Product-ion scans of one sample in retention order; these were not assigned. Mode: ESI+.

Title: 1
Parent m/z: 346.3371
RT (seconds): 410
# mz,Relative
89.0593,100
62.9283,40
71.0851,35
69.0693,33
95.0846,31
67.0539,29
283.2619,26
81.0690,24
133.0848,22
83.0848,21

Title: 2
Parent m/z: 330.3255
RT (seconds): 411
# mz,Relative
89.0592,100
62.9286,39
71.0852,38
81.0691,32
67.0538,30
69.0695,27
283.2619,26
95.0848,25
133.0855,22
109.1005,20

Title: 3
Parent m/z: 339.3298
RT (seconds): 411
# mz,Relative
89.0592,100
71.0851,47
62.9284,40
67.0537,36
81.0693,33
69.0690,30
95.0851,26
283.2623,25
109.1001,24
70.0646,21

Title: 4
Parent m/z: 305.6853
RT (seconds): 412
# mz,Relative
89.0590,100
71.0852,41
62.9283,39
69.0692,34
81.0690,32
67.0539,31
95.0845,29
79.0537,23
83.0851,23
91.0538,23

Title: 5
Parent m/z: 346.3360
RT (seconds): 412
# mz,Relative
89.0590,100
62.9286,40
71.0852,35
67.0540,34
69.0693,30
81.0691,26
95.0852,25
83.0848,22
283.2622,22
85.1007,21

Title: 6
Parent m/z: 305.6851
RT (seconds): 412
# mz,Relative
89.0593,100
62.9285,41
71.0852,35
81.0693,33
69.0694,29
67.0539,28
95.0848,25
283.2622,21
77.0381,20
64.9263,19

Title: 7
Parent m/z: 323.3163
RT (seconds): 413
# mz,Relative
89.0592,100
62.9283,46
71.0848,40
69.0697,35
95.0848,33
81.0698,32
77.0378,27
67.0541,26
283.2629,23
91.0534,22

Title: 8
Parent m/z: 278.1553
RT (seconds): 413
# mz,Relative
89.0590,100
71.0851,50
62.9285,43
67.0536,34
81.0693,33
69.0690,29
95.0851,26
77.0382,25
83.0848,22
87.0435,20

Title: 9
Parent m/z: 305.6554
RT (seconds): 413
# mz,Relative
89.0504,100
62.9224,47
71.0781,42
81.0614,34
67.0473,32
95.0758,30
283.2341,29
69.0628,28
77.0301,20
64.9208,20

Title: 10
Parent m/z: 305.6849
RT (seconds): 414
# mz,Relative
89.0592,100
62.9283,39
71.0847,39
69.0692,36
67.0537,27
81.0693,27
95.0849,26
71.0482,23
91.0535,21
283.2625,20

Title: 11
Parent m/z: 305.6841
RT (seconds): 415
# mz,Relative
89.0591,100
62.9284,51
71.0850,50
69.0694,39
95.0843,36
67.0533,35
283.2618,33
81.0694,33
64.9269,25
70.0648,24

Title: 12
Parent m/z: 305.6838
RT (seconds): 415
# mz,Relative
89.0591,100
62.9288,46
67.0537,41
71.0849,39
69.0690,32
95.0847,30
81.0697,29
283.2617,27
85.1005,24
83.0856,23

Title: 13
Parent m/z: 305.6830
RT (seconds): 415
# mz,Relative
89.0592,100
62.9286,50
71.0849,45
95.0851,36
69.0691,33
81.0693,31
283.2617,30
67.0537,29
64.9263,27
60.0439,25

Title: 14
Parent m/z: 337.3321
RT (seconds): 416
# mz,Relative
89.0590,100
62.9284,50
71.0847,44
81.0694,34
69.0692,33
95.0844,31
283.2621,31
67.0537,31
60.0443,27
83.0848,23

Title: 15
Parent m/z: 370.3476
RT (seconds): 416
# mz,Relative
89.0594,100
62.9283,50
71.0851,48
60.0435,45
283.2615,35
69.0694,35
67.0534,32
81.0692,29
95.0852,28
83.0843,24

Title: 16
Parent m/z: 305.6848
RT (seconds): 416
# mz,Relative
89.0591,100
60.0439,51
62.9284,42
71.0851,37
69.0693,33
67.0538,31
81.0694,30
95.0851,28
283.2622,27
87.0431,22

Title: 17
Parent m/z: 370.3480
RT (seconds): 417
# mz,Relative
89.0592,100
60.0442,53
62.9284,45
71.0848,37
69.0694,34
95.0845,30
283.2614,29
81.0692,28
67.0535,27
77.0379,25

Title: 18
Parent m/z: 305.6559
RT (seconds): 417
# mz,Relative
89.0510,100
60.0385,80
62.9226,57
71.0784,52
95.0758,39
69.0629,38
81.0616,37
67.0477,36
283.2360,33
87.0354,26

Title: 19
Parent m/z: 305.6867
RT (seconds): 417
# mz,Relative
89.0590,100
60.0440,73
62.9284,47
71.0850,43
95.0848,32
69.0695,30
81.0696,28
67.0537,28
283.2614,26
77.0384,25

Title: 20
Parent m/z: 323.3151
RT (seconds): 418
# mz,Relative
89.0591,100
60.0439,62
62.9282,50
71.0851,43
67.0538,36
283.2619,33
69.0690,31
95.0848,30
81.0693,27
109.0996,24

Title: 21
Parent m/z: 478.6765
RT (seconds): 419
# mz,Relative
89.0506,100
62.9224,52
60.0385,46
71.0785,42
81.0616,36
283.2351,35
69.0629,34
67.0474,34
95.0760,30
109.0900,28

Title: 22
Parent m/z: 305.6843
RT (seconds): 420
# mz,Relative
89.0592,100
62.9285,59
71.0849,43
69.0693,41
67.0535,41
283.2622,36
81.0690,34
60.0440,32
83.0851,30
71.0491,30

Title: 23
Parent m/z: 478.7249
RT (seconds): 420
# mz,Relative
89.0591,100
62.9285,53
71.0850,48
81.0693,44
67.0540,39
95.0844,38
69.0692,38
283.2618,36
71.0488,30
60.0440,30

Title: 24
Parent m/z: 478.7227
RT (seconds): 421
# mz,Relative
89.0592,100
62.9285,65
71.0848,46
283.2619,43
81.0688,42
95.0849,39
69.0692,39
67.0539,34
70.0651,32
60.0441,30

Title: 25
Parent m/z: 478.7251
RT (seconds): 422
# mz,Relative
89.0592,100
62.9285,61
67.0536,49
69.0695,45
71.0853,42
283.2617,40
81.0689,38
95.0853,35
91.0534,30
71.0487,28

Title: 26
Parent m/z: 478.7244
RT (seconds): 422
# mz,Relative
89.0590,100
62.9285,60
71.0849,38
69.0693,38
81.0695,38
283.2624,36
67.0534,34
95.0849,30
439.2011,27
133.0868,24

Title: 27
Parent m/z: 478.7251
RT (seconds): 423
# mz,Relative
89.0594,100
62.9284,53
71.0850,46
283.2623,46
95.0845,39
81.0694,35
439.2011,29
69.0693,28
67.0536,27
70.0646,27

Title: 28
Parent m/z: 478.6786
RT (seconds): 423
# mz,Relative
89.0506,100
62.9226,56
71.0781,45
283.2342,42
95.0755,40
67.0471,40
69.0627,39
81.0613,34
109.0894,26
64.9202,26

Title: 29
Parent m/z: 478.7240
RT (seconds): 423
# mz,Relative
89.0590,100
62.9284,61
283.2622,50
95.0850,49
71.0848,43
81.0696,42
69.0696,41
67.0536,35
439.2014,32
70.0648,28

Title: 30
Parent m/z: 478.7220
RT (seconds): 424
# mz,Relative
89.0590,100
62.9285,58
283.2621,50
71.0850,47
67.0537,38
81.0695,38
69.0696,37
91.0535,34
95.0849,32
71.0485,31

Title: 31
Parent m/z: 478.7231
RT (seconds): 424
# mz,Relative
89.0594,100
62.9287,55
283.2617,49
71.0847,44
81.0691,42
69.0692,37
91.0537,34
67.0539,33
95.0848,29
71.0484,25

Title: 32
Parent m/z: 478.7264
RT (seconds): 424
# mz,Relative
89.0592,100
283.2623,49
62.9285,44
71.0852,36
81.0693,34
95.0848,31
67.0537,31
69.0695,30
91.0535,29
102.0903,29

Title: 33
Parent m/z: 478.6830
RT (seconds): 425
# mz,Relative
89.0512,100
283.2371,61
62.9230,56
71.0789,52
81.0623,44
67.0478,39
91.0455,38
95.0765,35
69.0637,32
109.0906,31

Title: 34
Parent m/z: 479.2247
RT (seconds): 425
# mz,Relative
89.0591,100
62.9282,72
283.2624,69
71.0848,56
81.0691,49
69.0691,48
91.0539,48
67.0537,45
95.0847,43
102.0906,40

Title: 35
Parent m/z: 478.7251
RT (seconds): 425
# mz,Relative
89.0590,100
283.2622,71
62.9286,55
81.0690,51
71.0851,50
67.0537,45
102.0908,42
95.0847,41
91.0537,40
69.0694,37

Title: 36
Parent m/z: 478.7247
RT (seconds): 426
# mz,Relative
89.0590,100
62.9284,61
283.2614,54
81.0692,48
71.0850,45
69.0695,40
95.0849,37
67.0536,33
439.2017,30
64.9268,25

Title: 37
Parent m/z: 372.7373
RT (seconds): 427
# mz,Relative
89.0593,100
62.9282,52
283.2627,50
71.0851,36
67.0540,35
95.0846,35
81.0690,34
69.0695,34
109.1001,27
71.0483,26

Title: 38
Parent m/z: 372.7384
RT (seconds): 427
# mz,Relative
89.0591,100
62.9286,57
283.2621,48
81.0692,44
71.0851,41
69.0693,37
67.0537,34
91.0536,31
95.0850,31
64.9262,27

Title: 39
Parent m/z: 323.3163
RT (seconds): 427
# mz,Relative
89.0595,100
62.9287,65
283.2617,43
81.0693,40
71.0851,40
67.0535,39
69.0693,36
95.0846,34
83.0850,30
64.9266,27

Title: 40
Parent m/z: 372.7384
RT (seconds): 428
# mz,Relative
89.0590,100
62.9285,56
283.2622,41
95.0845,40
81.0695,40
71.0848,38
67.0538,38
69.0693,31
83.0847,31
64.9266,26

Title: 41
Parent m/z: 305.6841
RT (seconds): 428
# mz,Relative
89.0592,100
62.9285,63
71.0851,42
95.0847,41
81.0694,41
67.0538,41
283.2623,37
69.0695,35
83.0847,29
91.0535,26

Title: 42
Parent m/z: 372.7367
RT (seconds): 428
# mz,Relative
89.0592,100
62.9285,56
283.2614,54
69.0693,52
95.0845,50
71.0851,50
81.0692,49
67.0537,41
91.0534,40
87.0435,36

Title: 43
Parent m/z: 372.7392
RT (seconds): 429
# mz,Relative
89.0593,100
62.9285,63
81.0697,42
71.0850,39
283.2614,36
67.0535,35
95.0844,33
69.0689,31
70.0654,28
71.0491,27

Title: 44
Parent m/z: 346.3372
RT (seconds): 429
# mz,Relative
89.0590,100
62.9286,60
71.0849,49
283.2617,44
67.0540,40
69.0691,40
81.0693,37
95.0848,35
83.0851,31
64.9267,29

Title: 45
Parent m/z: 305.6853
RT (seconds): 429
# mz,Relative
89.0591,100
62.9286,46
283.2620,46
71.0848,42
95.0846,42
69.0694,39
67.0535,36
81.0692,30
91.0537,26
71.0486,25

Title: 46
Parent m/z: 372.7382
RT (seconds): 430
# mz,Relative
89.0592,100
62.9284,56
69.0697,42
71.0852,40
81.0692,39
95.0844,39
67.0536,35
83.0850,31
283.2621,28
64.9267,27

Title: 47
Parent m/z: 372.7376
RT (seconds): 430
# mz,Relative
89.0591,100
62.9285,57
81.0692,48
71.0850,46
67.0537,41
95.0846,39
69.0691,38
283.2612,36
71.0489,31
85.1006,31

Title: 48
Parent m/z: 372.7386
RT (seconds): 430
# mz,Relative
89.0591,100
62.9286,66
95.0848,60
71.0851,54
81.0692,49
67.0539,45
69.0695,43
77.0380,38
283.2630,36
83.0848,32

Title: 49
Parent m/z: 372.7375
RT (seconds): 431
# mz,Relative
89.0591,100
62.9284,65
69.0697,51
71.0850,50
95.0850,47
81.0689,46
67.0537,44
283.2616,39
83.0849,37
109.1001,32

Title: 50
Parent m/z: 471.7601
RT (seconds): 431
# mz,Relative
89.0592,100
62.9285,57
67.0539,50
95.0848,50
81.0695,48
439.2013,45
71.0848,44
69.0693,44
283.2621,42
83.0850,34

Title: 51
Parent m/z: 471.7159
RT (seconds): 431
# mz,Relative
89.0503,100
62.9223,59
71.0778,56
67.0471,55
95.0754,54
81.0609,52
439.1576,49
69.0625,47
83.0767,45
283.2342,44

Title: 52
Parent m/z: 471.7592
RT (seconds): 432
# mz,Relative
89.0589,100
62.9285,54
81.0694,53
95.0846,49
439.2005,46
71.0851,45
69.0691,44
67.0536,43
283.2619,42
109.1001,36

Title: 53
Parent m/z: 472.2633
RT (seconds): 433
# mz,Relative
89.0592,100
62.9285,58
81.0695,48
67.0537,45
439.2008,45
71.0850,43
95.0848,43
69.0694,39
83.0851,34
109.1004,32

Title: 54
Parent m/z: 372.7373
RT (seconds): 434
# mz,Relative
89.0589,100
62.9286,66
71.0852,47
67.0537,45
81.0690,42
95.0848,42
283.2621,37
69.0691,33
83.0846,31
79.0536,28

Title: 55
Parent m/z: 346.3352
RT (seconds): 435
# mz,Relative
89.0592,100
62.9284,52
67.0535,43
81.0691,40
69.0694,37
95.0849,35
71.0850,34
283.2617,30
83.0851,28
64.9264,28

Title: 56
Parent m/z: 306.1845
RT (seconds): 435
# mz,Relative
89.0592,100
62.9284,61
71.0847,48
69.0692,40
81.0692,39
283.2615,36
95.0846,36
64.9268,33
83.0848,32
70.0652,32

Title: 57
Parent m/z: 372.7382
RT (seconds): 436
# mz,Relative
89.0590,100
62.9286,72
71.0850,53
69.0693,46
81.0692,40
95.0848,40
67.0543,36
83.0847,35
109.1003,33
283.2614,32

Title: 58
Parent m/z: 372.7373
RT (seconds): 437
# mz,Relative
89.0593,100
62.9284,59
71.0850,52
95.0846,37
81.0696,36
283.2624,35
64.9267,32
69.0695,31
67.0538,31
83.0846,30

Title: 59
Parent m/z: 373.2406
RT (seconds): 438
# mz,Relative
89.0592,100
62.9282,59
71.0852,49
69.0696,40
81.0691,36
67.0536,35
95.0849,33
283.2617,33
83.0847,32
64.9265,31

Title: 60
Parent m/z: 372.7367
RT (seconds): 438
# mz,Relative
89.0591,100
62.9286,51
71.0849,37
95.0847,37
83.0851,32
81.0693,32
67.0538,31
283.2616,29
69.0691,28
70.0649,28

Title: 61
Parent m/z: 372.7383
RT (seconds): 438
# mz,Relative
89.0590,100
62.9284,59
69.0697,40
67.0537,39
71.0850,37
81.0691,35
83.0849,34
95.0850,33
283.2620,29
64.9262,26

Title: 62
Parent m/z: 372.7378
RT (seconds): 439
# mz,Relative
89.0592,100
62.9284,55
71.0849,43
69.0695,39
81.0691,37
95.0850,36
83.0848,31
67.0536,30
283.2616,28
64.9267,24

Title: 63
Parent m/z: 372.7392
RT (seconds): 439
# mz,Relative
89.0593,100
62.9286,66
81.0693,49
67.0537,46
69.0692,45
71.0851,44
95.0844,38
83.0848,33
109.1003,31
283.2622,28

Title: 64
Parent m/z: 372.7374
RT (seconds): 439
# mz,Relative
89.0591,100
62.9285,65
71.0852,44
67.0538,42
69.0696,38
81.0693,34
95.0848,33
283.2621,32
83.0848,31
64.9270,25

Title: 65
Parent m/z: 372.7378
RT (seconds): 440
# mz,Relative
89.0594,100
62.9284,71
71.0850,55
69.0694,50
95.0848,44
67.0532,39
81.0691,38
64.9264,30
109.0998,30
283.2625,29

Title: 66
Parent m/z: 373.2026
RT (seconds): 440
# mz,Relative
89.0507,100
62.9225,61
71.0786,47
67.0474,45
69.0627,43
95.0756,40
81.0615,39
283.2340,34
83.0768,34
64.9205,31

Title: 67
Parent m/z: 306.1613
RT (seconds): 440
# mz,Relative
89.0512,100
62.9229,59
71.0786,53
81.0618,47
95.0763,42
69.0636,39
67.0475,36
109.0905,34
83.0773,31
64.9204,30

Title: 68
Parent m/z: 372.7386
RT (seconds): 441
# mz,Relative
89.0591,100
62.9283,70
71.0848,59
81.0694,51
95.0845,50
69.0696,43
67.0536,40
64.9269,30
83.0850,29
70.0644,29

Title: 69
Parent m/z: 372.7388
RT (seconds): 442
# mz,Relative
89.0592,100
62.9284,58
71.0853,47
69.0693,39
95.0849,36
81.0692,36
67.0535,32
83.0848,29
91.0537,29
109.1002,27

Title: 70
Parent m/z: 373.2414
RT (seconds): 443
# mz,Relative
89.0592,100
62.9285,67
71.0850,48
95.0850,42
67.0536,40
69.0694,38
60.0802,37
81.0693,34
64.9266,29
87.0433,28

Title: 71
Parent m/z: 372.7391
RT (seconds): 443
# mz,Relative
89.0590,100
62.9285,59
71.0849,48
81.0693,41
95.0850,41
67.0538,38
69.0694,37
60.0804,28
133.0859,27
64.9264,26

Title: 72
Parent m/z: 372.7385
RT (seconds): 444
# mz,Relative
89.0592,100
62.9284,76
71.0851,52
81.0693,52
67.0537,48
283.2624,41
69.0698,40
95.0850,35
60.0803,33
87.0433,33

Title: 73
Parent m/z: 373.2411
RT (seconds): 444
# mz,Relative
89.0594,100
62.9286,60
71.0849,52
95.0846,46
69.0692,45
67.0537,40
81.0692,37
83.0854,30
60.0805,29
91.0539,28

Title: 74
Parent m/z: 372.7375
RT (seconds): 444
# mz,Relative
89.0591,100
62.9284,75
71.0850,52
67.0535,43
95.0845,41
81.0693,40
69.0692,35
64.9264,30
91.0536,29
77.0380,29

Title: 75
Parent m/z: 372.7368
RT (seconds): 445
# mz,Relative
89.0590,100
62.9284,65
71.0851,61
95.0848,43
69.0694,41
67.0541,34
81.0693,32
87.0430,29
64.9269,26
109.1001,26

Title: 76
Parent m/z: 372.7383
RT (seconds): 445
# mz,Relative
89.0592,100
62.9284,66
95.0846,51
71.0852,51
69.0693,45
81.0694,41
67.0538,38
64.9265,32
60.0805,31
109.1003,29

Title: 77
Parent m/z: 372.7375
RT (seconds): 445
# mz,Relative
89.0593,100
62.9285,77
71.0848,46
95.0848,45
69.0692,43
67.0535,42
64.9266,33
81.0695,30
83.0851,28
73.0281,23

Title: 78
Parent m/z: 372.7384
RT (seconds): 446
# mz,Relative
89.0594,100
62.9287,60
71.0850,41
95.0846,39
81.0691,32
67.0538,32
69.0690,30
109.1003,27
64.9267,26
73.0278,26

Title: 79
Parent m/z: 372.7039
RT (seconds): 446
# mz,Relative
89.0504,100
62.9224,61
71.0783,48
67.0475,43
69.0629,41
83.0771,38
95.0758,36
81.0617,34
77.0302,31
109.0896,30

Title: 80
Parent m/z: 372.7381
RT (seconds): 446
# mz,Relative
89.0589,100
62.9284,60
69.0695,43
71.0853,42
67.0535,40
81.0691,35
95.0847,35
73.0282,25
91.0530,25
64.9266,25

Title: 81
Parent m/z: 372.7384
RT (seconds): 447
# mz,Relative
89.0592,100
62.9285,64
71.0849,48
95.0841,37
67.0538,37
69.0693,35
81.0692,31
83.0850,27
283.2615,27
77.0378,26

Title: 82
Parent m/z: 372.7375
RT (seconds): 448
# mz,Relative
89.0591,100
62.9283,63
71.0852,46
95.0847,45
67.0537,43
81.0695,40
69.0694,30
83.0850,30
73.0280,29
64.9266,27

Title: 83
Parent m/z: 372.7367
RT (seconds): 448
# mz,Relative
89.0591,100
62.9285,64
71.0851,48
81.0696,39
95.0849,38
69.0699,38
67.0538,29
77.0379,28
83.0851,26
64.9265,26

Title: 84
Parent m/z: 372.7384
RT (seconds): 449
# mz,Relative
89.0589,100
62.9284,75
71.0851,56
81.0688,46
95.0846,40
67.0536,40
69.0693,39
283.2621,34
109.1002,30
64.9265,28

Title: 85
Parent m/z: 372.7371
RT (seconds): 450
# mz,Relative
89.0587,100
62.9285,75
71.0854,46
69.0694,45
67.0537,42
95.0848,42
81.0692,37
70.0649,35
83.0847,33
64.9267,29

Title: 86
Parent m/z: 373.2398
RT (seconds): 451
# mz,Relative
89.0592,100
62.9285,62
67.0536,47
71.0850,46
69.0694,43
81.0690,37
95.0849,36
87.0433,31
64.9270,30
283.2619,29

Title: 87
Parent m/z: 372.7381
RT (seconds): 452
# mz,Relative
89.0591,100
62.9285,65
95.0844,41
69.0695,41
71.0851,36
67.0537,35
64.9266,32
81.0695,30
133.0852,26
91.0538,25

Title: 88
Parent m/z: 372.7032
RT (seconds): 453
# mz,Relative
89.0508,100
62.9228,58
69.0633,47
71.0785,44
81.0618,39
67.0475,39
83.0773,33
95.0757,32
91.0457,28
73.0212,26

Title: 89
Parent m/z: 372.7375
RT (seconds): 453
# mz,Relative
89.0590,100
62.9285,62
71.0852,53
67.0537,43
95.0847,36
69.0697,35
81.0692,34
83.0852,30
77.0380,28
64.9266,26

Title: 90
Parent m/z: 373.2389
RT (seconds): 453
# mz,Relative
89.0591,100
62.9284,71
71.0850,49
95.0851,45
69.0693,39
67.0535,37
81.0691,37
64.9266,31
283.2612,26
83.0853,26

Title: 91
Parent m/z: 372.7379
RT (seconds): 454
# mz,Relative
89.0591,100
62.9284,74
71.0850,49
67.0535,45
69.0694,43
81.0691,38
95.0850,38
91.0537,28
64.9266,28
70.0653,27

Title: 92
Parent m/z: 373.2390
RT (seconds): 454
# mz,Relative
89.0589,100
62.9285,73
71.0852,48
69.0695,39
81.0693,39
95.0855,37
67.0537,36
77.0380,30
64.9266,29
109.1003,28

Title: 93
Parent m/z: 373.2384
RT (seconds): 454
# mz,Relative
89.0589,100
62.9283,67
67.0536,43
71.0847,36
69.0690,36
95.0850,33
73.0277,32
64.9266,30
81.0693,29
87.0437,27

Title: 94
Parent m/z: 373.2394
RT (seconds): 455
# mz,Relative
89.0594,100
62.9287,59
71.0850,48
67.0538,40
69.0693,40
81.0695,35
64.9265,25
83.0855,24
95.0845,24
283.2628,24

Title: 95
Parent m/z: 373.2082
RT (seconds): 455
# mz,Relative
89.0519,100
62.9234,55
69.0637,46
95.0768,45
71.0792,44
81.0628,36
67.0480,35
70.0590,30
79.0470,27
91.0460,27

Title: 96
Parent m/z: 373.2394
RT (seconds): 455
# mz,Relative
89.0593,100
62.9286,65
71.0851,44
67.0535,43
81.0693,38
69.0697,36
95.0846,28
83.0849,27
109.1003,24
283.2628,23

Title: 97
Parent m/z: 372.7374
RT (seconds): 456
# mz,Relative
89.0593,100
62.9284,56
71.0850,42
81.0692,38
95.0844,34
69.0694,33
67.0537,30
70.0649,27
77.0380,26
64.9268,25

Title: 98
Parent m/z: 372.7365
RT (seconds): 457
# mz,Relative
89.0589,100
62.9285,55
71.0846,42
81.0695,37
95.0848,33
69.0695,31
67.0540,27
109.1008,25
77.0381,25
64.9265,24

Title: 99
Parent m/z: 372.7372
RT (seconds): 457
# mz,Relative
89.0591,100
62.9285,62
69.0697,51
71.0851,49
81.0692,49
95.0847,39
67.0539,36
87.0435,31
283.2619,28
133.0853,27

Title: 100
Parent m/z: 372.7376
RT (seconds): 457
# mz,Relative
89.0593,100
62.9285,64
71.0849,52
69.0693,45
95.0845,36
67.0535,35
64.9268,34
83.0849,31
81.0689,30
77.0383,30

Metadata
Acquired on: 6540 Q-TOF LC/MS
Preparation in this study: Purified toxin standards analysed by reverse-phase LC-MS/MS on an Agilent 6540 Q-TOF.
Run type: standard
Material: azaspiracid AZA-9
Project: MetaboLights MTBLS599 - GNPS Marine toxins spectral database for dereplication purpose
